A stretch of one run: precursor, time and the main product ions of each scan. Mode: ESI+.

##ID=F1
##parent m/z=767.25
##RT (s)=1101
                  m/z    Relative intensity
-------------------------------------------
              127.147                    10
              149.023                     9
              336.050                    14
              338.047                    28
              340.047                    20
              391.048                    14
              393.048                    11
              419.308                    32
              420.320                    17
              441.295                   100
              442.303                    35
              444.061                    14
              446.058                    13
              448.047                    15

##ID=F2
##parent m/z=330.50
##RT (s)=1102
                  m/z    Relative intensity
-------------------------------------------
               75.024                   100
               76.023                     5
               77.023                     5
              117.064                     8
              117.074                    32
              286.194                     6
              286.218                    23
              287.221                     7
              328.261                     9

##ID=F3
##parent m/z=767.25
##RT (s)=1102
                  m/z    Relative intensity
-------------------------------------------
              275.159                    18
              285.043                    18
              336.045                    31
              338.050                    54
              340.050                    43
              391.040                    19
              393.064                    22
              419.317                    49
              420.320                    21
              441.304                   100
              442.306                    29
              444.040                    18
              446.043                    20
              446.058                    20

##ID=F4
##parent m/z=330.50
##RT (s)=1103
                  m/z    Relative intensity
-------------------------------------------
               75.026                   100
               76.025                     6
              117.077                    20
              117.084                     5
              242.225                     4
              286.213                    19
              286.225                    23
              287.223                     5
              328.269                    11

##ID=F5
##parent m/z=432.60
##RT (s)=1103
                  m/z    Relative intensity
-------------------------------------------
               71.086                    24
               85.101                    15
              149.024                   100
              150.026                     6

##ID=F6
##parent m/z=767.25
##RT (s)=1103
                  m/z    Relative intensity
-------------------------------------------
              133.083                     9
              275.159                     8
              336.050                     9
              338.052                    12
              340.047                    13
              419.314                    33
              420.314                    12
              441.298                   100
              441.325                    18
              442.297                    32
              446.049                    12
              455.304                    12
              455.319                    14
              499.049                     9

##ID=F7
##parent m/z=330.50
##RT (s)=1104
                  m/z    Relative intensity
-------------------------------------------
               75.026                   100
               76.025                     6
               76.031                     8
               77.023                     5
              117.074                    31
              242.225                     7
              286.218                    38
              287.219                     7
              287.233                     7
              328.261                    12

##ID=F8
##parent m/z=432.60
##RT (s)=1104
                  m/z    Relative intensity
-------------------------------------------
               71.085                    48
               85.101                    26
              127.150                     6
              149.023                   100
              150.027                     6

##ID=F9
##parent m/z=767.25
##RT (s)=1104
                  m/z    Relative intensity
-------------------------------------------
              275.161                    12
              336.040                    12
              336.053                    15
              338.052                    29
              340.039                    20
              391.054                    15
              393.048                    15
              419.306                    26
              419.326                    29
              441.298                   100
              442.297                    35
              446.058                    18
              448.044                    13
              455.302                    18

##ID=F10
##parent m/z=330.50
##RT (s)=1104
                  m/z    Relative intensity
-------------------------------------------
               75.024                   100
               76.026                     9
              117.072                    21
              117.083                     4
              286.221                    21
              287.224                     5
              328.264                     8

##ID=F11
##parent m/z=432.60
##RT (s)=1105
                  m/z    Relative intensity
-------------------------------------------
               71.085                    30
               85.102                    16
              127.147                     5
              149.022                   100
              150.026                     7
              150.029                     7

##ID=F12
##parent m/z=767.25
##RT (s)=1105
                  m/z    Relative intensity
-------------------------------------------
              275.169                    13
              336.054                    19
              338.058                    32
              340.047                    27
              391.049                    14
              393.051                    15
              419.312                    52
              420.312                    15
              441.296                   100
              442.301                    35
              444.050                    19
              444.062                    16
              446.050                    21
              455.314                    28

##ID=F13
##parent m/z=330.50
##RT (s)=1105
                  m/z    Relative intensity
-------------------------------------------
               75.027                   100
               76.023                     7
              117.069                    19
              242.230                     8
              286.225                    25
              287.229                     9
              328.264                    10

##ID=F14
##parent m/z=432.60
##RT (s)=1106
                  m/z    Relative intensity
-------------------------------------------
               71.085                    36
               85.100                    26
              149.024                   100
              150.027                     6

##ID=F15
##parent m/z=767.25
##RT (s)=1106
                  m/z    Relative intensity
-------------------------------------------
              336.048                    20
              338.050                    41
              340.045                    31
              391.045                    28
              393.042                    28
              419.306                    35
              441.296                   100
              442.295                    32
              444.050                    25
              444.062                    26
              446.061                    29
              448.047                    20
              455.317                    35
              499.053                    27

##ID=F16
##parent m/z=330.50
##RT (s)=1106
                  m/z    Relative intensity
-------------------------------------------
               75.026                   100
               76.025                    10
               77.022                     6
              117.069                    20
              242.230                     7
              286.219                    22
              287.226                     5
              328.265                     5

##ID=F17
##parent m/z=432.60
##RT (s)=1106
                  m/z    Relative intensity
-------------------------------------------
               71.085                    34
               85.100                    21
              127.147                     5
              127.150                     6
              149.022                   100
              150.026                     8
              150.029                     6

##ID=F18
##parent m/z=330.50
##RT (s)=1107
                  m/z    Relative intensity
-------------------------------------------
               75.025                   100
              117.072                    24
              242.234                     7
              286.201                     6
              286.213                    31
              286.220                    40
              286.225                    35
              287.214                     9
              287.221                     8
              328.248                     9
              328.264                    19
              328.271                     9
              328.277                    11
              328.282                     9

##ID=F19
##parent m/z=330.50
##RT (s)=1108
                  m/z    Relative intensity
-------------------------------------------
               75.026                   100
               75.031                    38
               76.026                     9
               77.023                     6
              117.072                    23
              242.230                     7
              286.220                    26
              286.230                    14
              287.214                     7
              328.253                     9
              328.269                    11

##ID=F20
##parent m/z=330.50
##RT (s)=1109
                  m/z    Relative intensity
-------------------------------------------
               75.026                   100
               76.028                     7
              117.072                    33
              118.074                     7
              242.232                    11
              286.223                    40
              287.221                     7
              328.256                     9
              328.266                    12

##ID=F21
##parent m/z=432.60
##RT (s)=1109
                  m/z    Relative intensity
-------------------------------------------
               71.085                    40
               85.102                    23
              127.148                     5
              149.023                   100
              150.027                     7

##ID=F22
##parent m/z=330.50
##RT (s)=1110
                  m/z    Relative intensity
-------------------------------------------
               75.027                   100
               75.033                    16
               76.027                     6
              117.073                    23
              242.227                    11
              286.225                    27
              287.216                     7
              328.276                     9

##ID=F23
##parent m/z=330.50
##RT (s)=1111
                  m/z    Relative intensity
-------------------------------------------
               75.024                   100
               75.032                    23
               76.026                     8
               77.020                     4
              117.072                    22
              117.081                    11
              242.225                     7
              286.220                    20
              287.221                     6
              328.256                     4
              328.263                     8

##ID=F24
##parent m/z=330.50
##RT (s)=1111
                  m/z    Relative intensity
-------------------------------------------
               75.027                   100
               76.023                     9
               77.020                     6
               88.058                     4
              117.075                    37
              118.075                     7
              242.227                     7
              286.220                    36
              286.237                     8
              287.228                     9
              288.221                     6
              326.370                     4
              328.259                     9
              328.269                    18

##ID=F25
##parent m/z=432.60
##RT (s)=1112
                  m/z    Relative intensity
-------------------------------------------
               71.085                    35
               85.101                    26
              127.147                     6
              149.023                   100
              150.026                    17

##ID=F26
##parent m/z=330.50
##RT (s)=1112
                  m/z    Relative intensity
-------------------------------------------
               75.025                   100
               76.026                     9
               77.023                     5
              117.076                    24
              242.229                     4
              286.199                     5
              286.223                    22
              287.226                     6
              328.266                    10

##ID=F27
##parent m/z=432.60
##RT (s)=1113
                  m/z    Relative intensity
-------------------------------------------
               71.085                    36
               85.102                    28
              127.146                     5
              149.023                   100
              150.027                    15
              150.032                     9

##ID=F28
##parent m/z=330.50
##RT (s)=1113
                  m/z    Relative intensity
-------------------------------------------
               75.025                   100
               76.022                     7
               77.025                     4
              117.072                    21
              117.079                    10
              242.219                     4
              242.234                     7
              286.220                    24
              287.221                     8
              326.383                     4
              328.269                    14

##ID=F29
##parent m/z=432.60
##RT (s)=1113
                  m/z    Relative intensity
-------------------------------------------
               71.085                    30
               85.101                    25
              149.023                   100
              150.029                     7

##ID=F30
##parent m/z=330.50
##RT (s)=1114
                  m/z    Relative intensity
-------------------------------------------
               75.025                   100
               75.032                    15
               76.026                     6
              117.072                    25
              242.230                     6
              286.218                    37
              287.217                     9
              288.214                     5
              326.389                     5
              328.264                     9
              328.274                     8

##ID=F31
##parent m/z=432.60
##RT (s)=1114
                  m/z    Relative intensity
-------------------------------------------
               71.085                    50
               85.101                    33
              127.147                     5
              149.024                   100
              150.026                     9

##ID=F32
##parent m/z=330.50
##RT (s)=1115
                  m/z    Relative intensity
-------------------------------------------
               75.027                   100
               76.027                     7
               77.022                     5
              117.074                    31
              242.226                     6
              286.219                    37
              287.220                    10
              328.250                     5
              328.270                    12

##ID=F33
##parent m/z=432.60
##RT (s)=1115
                  m/z    Relative intensity
-------------------------------------------
               71.085                    23
               71.087                    18
               71.090                     4
               85.100                    17
               85.103                    12
              149.024                   100
              150.026                     9

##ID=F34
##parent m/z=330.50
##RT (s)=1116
                  m/z    Relative intensity
-------------------------------------------
               75.026                   100
               76.024                     7
               77.019                     4
              117.071                    28
              242.226                     9
              242.232                    10
              286.185                     4
              286.218                    31
              287.217                     9
              326.368                     5
              328.269                    11

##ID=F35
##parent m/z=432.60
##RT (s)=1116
                  m/z    Relative intensity
-------------------------------------------
               71.085                    30
               85.101                    22
              149.024                   100
              150.026                     8
              150.031                     5

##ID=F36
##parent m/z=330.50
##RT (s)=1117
                  m/z    Relative intensity
-------------------------------------------
               75.026                   100
               76.025                     5
              117.071                    16
              117.083                     4
              242.226                     4
              286.216                    24
              287.224                     9
              326.381                     4
              328.259                    10

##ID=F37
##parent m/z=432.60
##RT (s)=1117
                  m/z    Relative intensity
-------------------------------------------
               71.086                    35
               85.102                    22
               99.117                     4
              127.148                     4
              149.024                   100
              150.024                     9
              150.029                     9

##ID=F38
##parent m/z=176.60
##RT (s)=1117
                  m/z    Relative intensity
-------------------------------------------
               65.037                    10
               67.028                    21
               75.026                     6
               75.028                     5
               77.036                     7
               77.040                     8
               82.053                   100
               83.056                    10
               85.041                     5
               91.053                    19
               91.057                    14
              124.081                    10
              124.088                    23
              149.023                    14

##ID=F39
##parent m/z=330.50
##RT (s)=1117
                  m/z    Relative intensity
-------------------------------------------
               75.026                   100
               76.026                    12
               77.022                     5
              117.075                    25
              242.232                     7
              286.218                    26
              287.226                     7
              328.261                     8
              328.274                    10

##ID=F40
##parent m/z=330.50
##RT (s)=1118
                  m/z    Relative intensity
-------------------------------------------
               75.024                   100
               76.028                     6
               77.020                     5
              117.075                    24
              242.232                     4
              286.227                    21
              287.216                     9
              328.261                     9
              328.279                     9

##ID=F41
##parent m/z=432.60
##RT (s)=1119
                  m/z    Relative intensity
-------------------------------------------
               71.086                    30
               85.100                    26
              127.145                     5
              149.023                   100
              150.027                     9

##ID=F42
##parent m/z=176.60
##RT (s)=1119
                  m/z    Relative intensity
-------------------------------------------
               65.040                     6
               67.028                    18
               77.038                     8
               77.040                     8
               82.053                   100
               83.051                     6
               83.055                     7
               91.054                    24
               91.057                    14
              123.078                     6
              124.084                    18
              124.089                    18
              149.020                    10
              149.025                    10

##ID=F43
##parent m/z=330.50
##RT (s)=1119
                  m/z    Relative intensity
-------------------------------------------
               75.025                   100
               76.024                    12
              117.073                    25
              242.227                     5
              286.218                    29
              287.226                     8
              328.259                    11
              328.272                     8

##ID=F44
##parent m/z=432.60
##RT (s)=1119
                  m/z    Relative intensity
-------------------------------------------
               71.085                    21
               85.100                    14
               85.102                    15
              141.163                     5
              149.023                   100
              150.025                    14

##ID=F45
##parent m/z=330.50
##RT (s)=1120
                  m/z    Relative intensity
-------------------------------------------
               75.024                   100
               76.024                     7
               76.028                     6
               77.021                     4
              117.067                    13
              117.075                    22
              242.230                     6
              286.211                    13
              286.216                    21
              286.220                    27
              286.225                    15
              287.226                     7
              328.264                     8
              328.274                     7

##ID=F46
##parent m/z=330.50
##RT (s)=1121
                  m/z    Relative intensity
-------------------------------------------
               75.024                   100
               76.026                     8
               77.025                     5
              117.072                    20
              242.230                     6
              286.221                    30
              287.219                     7
              328.267                     7

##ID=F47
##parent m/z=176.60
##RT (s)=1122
                  m/z    Relative intensity
-------------------------------------------
               65.037                    12
               67.028                    13
               75.025                    10
               77.038                     8
               82.051                   100
               83.055                    10
               83.059                     7
               91.054                    27
               97.041                     8
              123.079                     7
              124.086                    25
              124.089                    25
              149.018                    11
              149.025                    12

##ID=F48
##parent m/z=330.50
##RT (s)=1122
                  m/z    Relative intensity
-------------------------------------------
               75.027                   100
               76.026                     7
              117.072                    36
              242.221                     6
              242.234                     5
              286.218                    27
              287.221                     6
              288.214                     4
              328.252                     5
              328.264                    12

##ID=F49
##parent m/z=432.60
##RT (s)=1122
                  m/z    Relative intensity
-------------------------------------------
               71.085                    39
               71.087                    31
               85.098                    23
               85.102                    32
              149.022                   100
              150.024                    19
              150.032                     9

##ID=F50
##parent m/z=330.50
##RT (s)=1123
                  m/z    Relative intensity
-------------------------------------------
               75.026                   100
               76.020                     4
               76.027                     6
               77.023                     6
              117.072                    15
              242.228                     6
              286.218                    31
              287.226                    11
              326.376                     4
              328.259                    13

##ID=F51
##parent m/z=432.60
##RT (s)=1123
                  m/z    Relative intensity
-------------------------------------------
               71.084                    28
               85.100                    20
               85.102                    21
              149.025                   100
              150.026                     9
              150.029                     9

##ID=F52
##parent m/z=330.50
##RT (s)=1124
                  m/z    Relative intensity
-------------------------------------------
               69.070                     4
               75.025                   100
               75.030                    48
               76.024                     6
               77.023                     4
               83.084                     4
               87.044                     4
              117.073                    27
              242.234                     9
              286.223                    39
              287.216                     9
              328.256                     7
              328.272                    10

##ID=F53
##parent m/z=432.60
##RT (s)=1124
                  m/z    Relative intensity
-------------------------------------------
               71.083                    41
               85.098                    31
               85.102                    28
               85.105                    13
               85.107                     6
               99.115                     5
              127.148                     5
              141.164                     5
              149.022                   100
              150.020                     5
              150.025                     8
              150.031                     6

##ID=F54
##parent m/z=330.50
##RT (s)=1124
                  m/z    Relative intensity
-------------------------------------------
               75.024                   100
               76.026                     7
               77.023                     6
              117.069                    23
              117.080                     8
              242.226                     6
              242.232                     6
              286.216                    37
              287.222                     6
              326.374                     6
              328.265                    13

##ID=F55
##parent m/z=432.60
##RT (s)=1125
                  m/z    Relative intensity
-------------------------------------------
               71.085                    40
               85.100                    27
               85.102                    33
               99.118                     5
              127.148                     5
              141.161                     6
              149.024                   100
              150.024                     5
              150.028                     8
              150.031                     6
              338.336                     4
              338.341                     7
              338.346                     6
              338.357                     5

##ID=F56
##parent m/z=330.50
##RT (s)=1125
                  m/z    Relative intensity
-------------------------------------------
               75.024                   100
               76.022                     4
               76.027                     8
              117.070                    18
              117.080                     8
              118.075                     4
              242.234                     8
              286.218                    23
              287.224                     6
              328.257                     4

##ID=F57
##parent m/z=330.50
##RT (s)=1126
                  m/z    Relative intensity
-------------------------------------------
               75.025                   100
               77.021                     8
              117.074                    29
              118.071                     6
              286.221                    30
              287.214                     6
              287.226                     7
              326.381                     4
              328.246                     4
              328.262                    11
              328.282                     4

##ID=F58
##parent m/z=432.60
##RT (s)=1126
                  m/z    Relative intensity
-------------------------------------------
               71.085                    49
               85.100                    43
               89.059                     4
               99.116                     8
              127.147                     5
              141.163                     7
              149.024                   100
              150.028                    12
              338.333                     9

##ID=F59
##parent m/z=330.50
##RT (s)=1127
                  m/z    Relative intensity
-------------------------------------------
               75.026                   100
               76.027                     5
               77.022                     5
              117.075                    29
              118.075                    10
              242.230                     7
              286.220                    24
              287.224                     6
              328.259                    14

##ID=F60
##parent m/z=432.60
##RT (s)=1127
                  m/z    Relative intensity
-------------------------------------------
               71.085                    29
               85.098                    28
               85.102                    24
               99.116                     7
               99.118                     4
              127.145                     4
              133.085                     5
              141.158                     4
              141.163                     6
              141.164                     6
              149.024                   100
              150.027                     8
              338.335                     6
              338.343                    11

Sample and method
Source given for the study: Water
Sample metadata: material: drinking water passive sampler extract; method: in-house method, reversed-phase LC-HRMS
Repository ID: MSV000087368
